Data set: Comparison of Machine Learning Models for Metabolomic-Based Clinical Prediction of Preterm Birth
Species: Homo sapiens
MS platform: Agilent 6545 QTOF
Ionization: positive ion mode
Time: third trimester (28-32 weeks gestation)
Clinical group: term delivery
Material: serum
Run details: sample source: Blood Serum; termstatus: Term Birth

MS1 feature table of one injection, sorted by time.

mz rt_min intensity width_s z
140.068 10.09 2.0e3 3 -
583.348 10.09 6.0e2 7 -
597.280 10.09 1.1e3 8 -
429.742 10.10 6.7e2 4 -
524.298 10.10 1.6e3 5 2
913.604 10.10 1.3e3 7 1
297.647 10.10 1.1e3 7 -
296.145 10.10 9.4e2 6 2
534.292 10.11 1.1e3 5 1
298.144 10.11 1.1e3 7 2
276.633 10.11 9.6e2 7 2
523.296 10.11 9.3e2 4 2
522.794 10.11 8.2e2 5 1
808.474 10.11 7.8e2 4 2
765.986 10.12 3.7e3 4 2
962.591 10.12 2.0e3 4 1
580.290 10.12 1.7e3 6 1
762.977 10.12 1.4e3 3 2
295.642 10.12 1.0e3 6 -
526.301 10.12 1.0e3 4 2
595.255 10.12 7.6e2 8 1
586.307 10.12 3.8e3 5 1
799.978 10.12 7.1e2 3 2
297.146 10.13 2.9e3 6 -
791.495 10.13 9.6e2 4 2
724.458 10.13 7.4e2 11 2
541.321 10.13 6.0e2 3 -
292.654 10.14 2.7e3 6 2
540.319 10.14 2.0e3 6 2
790.993 10.14 1.2e3 4 1
603.297 10.15 2.7e3 6 1
574.378 10.15 7.9e2 12 2
405.732 10.15 7.7e2 3 2
870.581 10.15 7.4e2 12 -
445.312 10.16 9.4e2 8 -
480.307 10.16 8.0e2 4 -
301.640 10.17 6.2e2 5 -
299.160 10.17 6.8e2 4 -
298.176 10.17 6.5e2 6 -
98.984 10.18 2.3e3 4 -
869.578 10.18 1.9e3 11 -
312.228 10.18 1.9e3 5 -
582.892 10.18 1.6e3 14 -
511.286 10.19 7.4e2 6 -
583.393 10.19 1.1e3 12 2
490.968 10.19 7.4e2 16 -
585.872 10.20 2.9e3 14 -
605.326 10.20 8.9e2 3 1
630.476 10.20 7.1e2 10 -
475.959 10.20 1.1e3 11 -
586.373 10.20 1.0e3 14 -
444.307 10.22 9.5e2 11 2
476.293 10.23 9.1e2 14 -
544.336 10.23 3.5e3 5 1
443.806 10.23 1.9e3 12 1
702.443 10.23 1.1e3 12 -
490.634 10.23 8.2e2 16 -
435.293 10.23 8.0e2 12 -
349.161 10.23 6.8e2 5 -
321.239 10.23 6.1e2 8 -
366.298 10.24 1.2e3 4 -
560.879 10.24 2.3e3 13 1
280.654 10.24 2.1e3 5 2
319.223 10.25 2.0e3 6 1
702.944 10.25 8.3e2 13 -
561.381 10.26 1.3e3 12 -
410.254 10.26 6.8e2 3 -
563.859 10.26 3.5e3 13 2
269.208 10.26 1.0e3 5 -
681.433 10.27 6.2e2 14 -
680.430 10.28 1.8e3 13 2
461.618 10.28 8.1e2 12 -
388.242 10.28 5.9e2 4 -
421.793 10.29 1.5e3 11 -
552.364 10.29 9.9e2 12 -
413.279 10.29 6.4e2 14 -
530.353 10.30 1.0e3 13 -
825.552 10.30 2.5e3 11 1
204.138 10.30 1.4e3 4 -
461.283 10.30 1.2e3 11 -
541.845 10.31 4.1e3 13 -
511.286 10.31 1.6e3 4 1
372.272 10.31 1.2e3 3 -
293.207 10.31 9.0e2 8 -
554.007 10.31 6.3e2 14 -
349.197 10.31 3.8e3 4 1
677.952 10.31 7.6e2 14 -
709.468 10.31 7.2e2 4 1
345.165 10.31 6.7e2 6 -
538.866 10.32 2.6e3 11 2
84.960 10.32 9.4e2 59 -
243.135 10.32 6.6e2 6 -
353.229 10.32 6.1e2 4 -
665.441 10.33 1.5e3 4 1
655.939 10.33 9.8e2 14 -
422.294 10.33 7.6e2 7 -
427.244 10.33 6.8e2 6 -
659.420 10.34 7.7e2 11 -
259.631 10.34 1.3e3 4 2
530.856 10.34 6.5e2 12 -
591.406 10.35 4.0e3 9 1
500.294 10.35 8.0e2 3 2
658.417 10.35 2.6e3 12 -
502.288 10.35 2.2e3 4 1
539.332 10.35 7.9e2 10 3
425.278 10.35 7.5e2 15 -
616.461 10.35 6.2e2 5 -
621.416 10.36 2.6e3 4 1
178.088 10.36 9.9e2 4 -
478.280 10.36 1.5e3 4 2
460.278 10.36 5.7e2 5 -
524.657 10.37 8.5e2 13 3
438.296 10.38 2.0e3 4 1
658.918 10.38 1.9e3 12 1
354.262 10.38 1.4e3 5 1
656.440 10.38 7.4e2 13 -
225.090 10.38 5.7e2 3 -
577.391 10.38 3.8e3 3 1
416.164 10.38 1.9e3 3 -
333.165 10.38 8.1e2 3 -
410.147 10.38 7.1e2 4 -
203.579 10.38 6.4e2 3 -
399.174 10.39 2.3e3 3 1
393.156 10.39 1.3e3 3 -
328.178 10.39 1.2e3 3 -
224.093 10.39 1.2e3 4 2
572.434 10.39 9.4e2 4 -
456.268 10.39 2.2e3 4 2
446.607 10.39 6.6e2 14 -
453.790 10.40 8.6e2 4 2
249.184 10.40 1.2e3 4 -
285.152 10.41 3.4e3 3 2
528.408 10.41 1.1e3 4 1
263.197 10.41 9.8e2 17 -
431.777 10.41 9.4e2 4 2
367.244 10.41 8.8e2 4 -
638.310 10.41 6.0e2 3 -
513.340 10.41 2.4e3 3 1
577.405 10.41 2.3e3 3 -
569.299 10.41 1.7e3 3 1
587.270 10.41 7.9e2 4 -
365.134 10.41 7.8e2 3 -
434.255 10.42 3.3e3 4 2
516.853 10.42 2.6e3 13 2
575.314 10.42 1.4e3 4 1
782.529 10.42 1.3e3 11 -
845.521 10.42 9.6e2 4 1
545.826 10.42 7.5e2 3 -
294.139 10.42 6.6e2 3 -
285.203 10.42 9.5e2 4 -
439.229 10.42 8.1e2 3 -
776.570 10.42 5.8e2 12 1
484.382 10.43 1.6e3 4 1
781.526 10.44 3.9e3 10 -
104.106 10.44 2.1e3 5 -
440.356 10.44 1.1e3 4 -
606.306 10.44 8.6e2 6 -
292.283 10.44 7.1e2 4 -
801.495 10.44 3.8e3 3 1
412.242 10.44 2.2e3 4 2
140.068 10.44 1.7e3 5 -
520.333 10.44 1.3e3 16 -
247.226 10.44 1.3e3 4 -
290.638 10.44 9.6e2 6 2
612.322 10.44 8.9e2 5 -
796.539 10.44 7.8e2 4 1
288.640 10.44 6.0e2 5 -
636.404 10.45 3.5e3 14 2
402.257 10.45 2.9e3 13 2
633.926 10.45 1.2e3 14 2
629.312 10.45 1.0e3 5 -
308.278 10.45 7.8e2 5 -
289.640 10.45 2.4e3 6 2
336.310 10.45 1.3e3 4 1
396.330 10.45 9.0e2 4 -
451.228 10.46 1.5e3 3 1
533.148 10.46 1.5e3 3 1
508.337 10.46 1.2e3 13 -
291.251 10.46 7.4e2 4 -
331.223 10.47 3.1e3 7 -
752.513 10.47 1.5e3 3 1
623.296 10.47 6.7e2 7 -
380.336 10.47 6.1e2 4 -
482.359 10.47 1.8e3 6 1
637.407 10.47 8.3e2 15 -
352.304 10.47 7.5e2 5 -
335.278 10.47 6.3e2 5 -
480.343 10.48 1.3e3 6 -
509.981 10.48 8.9e2 15 3
545.378 10.49 1.5e3 3 1
597.358 10.49 7.3e2 5 1
332.226 10.49 6.0e2 7 -
708.487 10.49 2.3e3 3 1
327.249 10.49 1.4e3 4 -
353.228 10.50 1.2e3 5 -
418.740 10.50 7.8e2 3 2
509.797 10.50 6.1e2 4 -
515.212 10.50 5.9e2 4 -
315.135 10.50 3.1e3 5 -
249.124 10.50 3.0e3 4 2
503.257 10.50 1.6e3 4 1
497.242 10.50 1.4e3 3 1
57.069 10.50 1.1e3 4 -
441.283 10.50 9.4e2 3 -
971.646 10.50 7.1e2 10 1
361.130 10.50 6.3e2 4 -
575.332 10.51 3.1e3 3 1
199.093 10.51 1.7e3 4 2
277.179 10.51 1.7e3 4 1
259.063 10.51 7.5e2 5 -
318.062 10.51 7.0e2 4 -
161.096 10.51 3.3e3 4 1
203.106 10.51 1.6e3 4 -
367.147 10.51 7.5e2 4 -
258.110 10.51 7.4e2 4 -
178.580 10.51 6.7e2 4 -
300.089 10.51 6.6e2 4 -
271.189 10.52 5.7e2 3 -
664.461 10.52 3.9e3 3 1
614.893 10.52 2.9e3 12 1
486.327 10.53 9.6e2 12 2
379.207 10.53 7.5e2 4 -
494.840 10.54 2.6e3 12 2
612.415 10.54 9.4e2 14 2
547.380 10.55 1.8e3 9 -
615.394 10.55 9.9e2 13 2
731.464 10.55 7.6e2 13 1
611.913 10.55 1.5e3 13 1
495.640 10.55 8.2e2 12 3
738.503 10.56 1.3e3 11 -
498.321 10.56 1.2e3 14 -
614.391 10.56 4.4e3 13 -
321.239 10.56 7.1e2 5 -
732.544 10.56 5.8e2 11 -
737.500 10.57 4.3e3 10 -
345.202 10.58 9.6e2 5 -
525.302 10.59 6.9e2 5 -
303.230 10.60 9.2e2 4 -
532.383 10.61 4.1e3 4 1
380.245 10.61 1.0e3 8 -
472.827 10.61 2.4e3 13 -
351.249 10.61 7.5e2 7 -
589.900 10.62 1.9e3 14 -
379.243 10.62 7.6e2 4 -
488.356 10.62 1.9e3 3 1
558.679 10.62 6.3e2 14 3
361.234 10.63 3.0e3 4 1
317.208 10.63 1.5e3 4 -
590.401 10.63 1.3e3 13 -
367.186 10.63 6.4e2 3 -
444.329 10.64 1.2e3 2 1
480.631 10.64 1.1e3 12 3
473.328 10.65 1.2e3 11 -
706.973 10.65 5.9e2 12 2
335.181 10.66 2.0e3 4 1
236.164 10.66 1.1e3 4 -
444.307 10.66 3.1e3 3 1
199.093 10.66 2.5e3 5 -
464.312 10.66 2.1e3 7 1
101.950 10.66 1.1e3 25 -
142.976 10.66 9.8e2 21 -
296.152 10.66 9.8e2 3 2
927.620 10.66 9.6e2 11 -
259.063 10.66 6.8e2 4 -
262.143 10.67 3.5e3 4 1
161.096 10.67 1.2e3 5 -
590.903 10.67 5.7e2 13 -
709.451 10.67 1.1e3 12 2
323.197 10.67 6.2e2 4 -
69.994 10.68 2.7e3 137 -
199.595 10.68 9.2e2 4 -
335.218 10.68 9.6e2 5 -
91.504 10.70 2.5e3 163 -
299.197 10.70 6.5e2 5 -
283.223 10.70 1.4e3 6 1
570.866 10.71 3.6e3 12 -
568.388 10.71 1.3e3 14 -
465.955 10.71 9.4e2 11 -
559.372 10.71 7.2e2 13 -
693.474 10.72 3.4e3 9 1
687.438 10.72 1.6e3 13 2
311.197 10.72 1.6e3 7 -
466.289 10.72 8.2e2 11 3
567.887 10.73 2.1e3 12 1
140.951 10.73 6.8e2 49 -
571.367 10.75 1.3e3 13 -
371.275 10.75 9.4e2 10 -
503.352 10.75 7.1e2 6 -
684.960 10.75 6.9e2 13 -
373.233 10.75 6.3e2 4 -
544.004 10.76 6.1e2 15 -
331.187 10.77 1.3e3 4 1
442.300 10.77 6.5e2 11 2
529.329 10.78 9.0e2 11 -
450.814 10.78 2.0e3 11 2
70.991 10.78 1.2e3 106 -
454.294 10.78 9.6e2 10 -
662.947 10.78 8.8e2 13 -
451.280 10.78 7.0e2 10 3
883.594 10.79 1.2e3 11 -
665.926 10.80 1.6e3 13 -
335.124 10.80 1.4e3 4 1
465.243 10.80 7.8e2 4 -
666.427 10.80 6.4e2 14 -
567.348 10.81 2.0e3 5 1
549.355 10.81 1.3e3 11 -
529.663 10.81 6.4e2 11 -
665.425 10.82 2.3e3 13 -
281.171 10.82 1.9e3 5 1
508.374 10.82 1.5e3 7 -
367.186 10.82 1.1e3 5 -
663.448 10.82 7.5e2 14 2
546.375 10.83 1.5e3 12 -
537.360 10.83 8.1e2 13 -
295.166 10.84 2.4e3 4 1
545.873 10.85 2.5e3 13 1
409.197 10.86 2.0e3 3 1
514.653 10.88 8.0e2 11 3
431.278 10.88 4.0e3 12 2
643.412 10.89 2.7e3 13 2
527.341 10.89 1.1e3 13 -
428.800 10.89 8.5e2 14 2
314.304 10.90 1.6e3 3 1
640.934 10.90 1.2e3 13 1
649.447 10.91 1.9e3 9 1
611.374 10.91 7.8e2 3 1
518.367 10.91 2.0e3 3 1
839.568 10.91 1.6e3 10 -
140.067 10.91 9.6e2 4 -
319.223 10.91 7.3e2 8 -
567.348 10.92 1.5e3 3 -
343.223 10.92 9.3e2 4 -
269.246 10.92 7.8e2 4 -
341.127 10.92 6.0e2 5 -
339.156 10.92 2.9e3 4 1
695.396 10.92 1.6e3 3 1
517.273 10.92 1.4e3 2 -
490.336 10.92 1.0e3 2 1
641.435 10.92 8.5e2 12 -
465.244 10.93 1.8e3 4 1
369.127 10.93 1.5e3 3 -
539.317 10.93 1.0e3 3 1
315.228 10.93 8.2e2 9 -
515.346 10.93 6.9e2 12 -
239.131 10.93 5.7e2 5 -
840.571 10.95 7.2e2 11 -
523.861 10.96 2.2e3 13 -
411.092 10.96 5.7e2 5 -
679.457 10.96 5.7e2 4 -
57.069 10.97 6.6e2 6 -
409.197 10.97 1.6e3 6 1
524.362 10.97 1.1e3 14 -
499.978 10.97 8.3e2 12 -
298.130 10.97 6.6e2 6 -
205.086 10.98 1.5e3 4 -
179.570 10.98 9.8e2 4 -
621.399 10.98 3.2e3 13 -
200.083 10.98 1.2e3 6 -
317.114 10.98 6.6e2 6 -
363.110 10.99 1.1e3 4 -
635.432 10.99 9.8e2 4 -
380.100 10.99 5.8e2 6 -
621.900 11.01 2.2e3 13 -
618.921 11.01 1.3e3 12 -
591.405 11.02 1.5e3 4 1
380.190 11.03 1.2e3 6 -
354.263 11.03 1.2e3 4 -
619.422 11.03 8.9e2 12 -
547.379 11.04 2.3e3 4 1
493.334 11.04 6.6e2 13 -
500.312 11.04 6.5e2 15 -
353.207 11.05 2.0e3 4 1
409.265 11.05 1.9e3 11 2
795.542 11.05 1.5e3 11 1
485.303 11.05 9.1e2 13 3
622.401 11.05 9.0e2 13 -
505.329 11.05 8.2e2 14 2
716.458 11.05 7.9e2 12 1
542.424 11.06 5.9e2 4 -
504.827 11.07 2.7e3 12 1
502.349 11.07 1.0e3 13 -
503.353 11.09 2.9e3 4 -
498.398 11.09 7.7e2 4 -
599.385 11.09 3.4e3 13 -
327.228 11.09 1.9e3 4 -
605.421 11.09 9.0e2 8 1
716.960 11.09 6.1e2 12 -
454.372 11.09 5.7e2 5 -
331.223 11.10 2.0e3 5 1
501.847 11.10 2.1e3 12 -
124.964 11.10 7.4e2 111 -
600.388 11.11 8.9e2 14 -
596.908 11.12 1.4e3 13 2
350.325 11.12 8.0e2 5 -
599.887 11.13 2.2e3 11 -
186.583 11.13 1.3e3 3 -
157.083 11.13 9.2e2 45 -
297.239 11.14 1.1e3 10 -
91.007 11.14 8.6e2 113 -
470.627 11.14 7.0e2 9 3
